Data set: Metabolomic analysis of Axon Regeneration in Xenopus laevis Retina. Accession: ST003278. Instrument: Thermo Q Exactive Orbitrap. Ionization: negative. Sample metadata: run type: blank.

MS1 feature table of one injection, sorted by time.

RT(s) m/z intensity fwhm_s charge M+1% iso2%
799 169.873 2.4e3 17 - - -
799 231.071 1.9e3 15 - - -
799 171.870 1.6e3 25 - - -
799 87.712 1.4e3 16 - - -
799 162.912 1.1e3 51 - - -
799 89.023 1.0e3 13 - - -
799 75.007 9.9e2 13 - - -
799 243.755 8.4e2 18 - - -
799 238.093 8.3e2 12 - - -
799 240.855 8.1e2 12 - - -
799 186.886 7.9e2 20 - - -
799 202.987 7.1e2 12 - - -
799 168.875 6.7e2 12 - - -
799 247.890 6.1e2 15 - - -
799 362.970 5.3e2 18 - - -
799 139.006 4.7e2 20 - - -
802 102.956 1.3e4 15 - - -
802 248.960 1.3e4 13 - - -
802 129.975 1.1e4 10 - - -
802 421.227 7.6e3 15 - - -
802 170.943 4.8e3 15 - - -
802 125.899 4.0e3 23 - - -
802 221.800 3.9e3 18 - - -
802 203.798 3.7e3 17 - - -
802 142.896 2.8e3 10 - - -
802 179.902 2.5e3 25 - - -
802 196.946 2.3e3 15 - - -
802 158.978 2.3e3 13 - - -
802 118.930 1.6e3 15 - - -
802 184.959 1.2e3 18 - - -
802 228.903 1.1e3 20 - - -
802 199.799 1.1e3 28 - - -
802 137.008 1.1e3 16 - - -
802 222.811 1.0e3 12 - - -
802 217.962 9.6e2 20 - - -
802 209.061 9.5e2 20 - - -
802 172.091 9.5e2 8 - - -
802 240.928 8.2e2 23 - - -
802 188.861 8.0e2 17 - - -
802 210.962 7.6e2 20 - - -
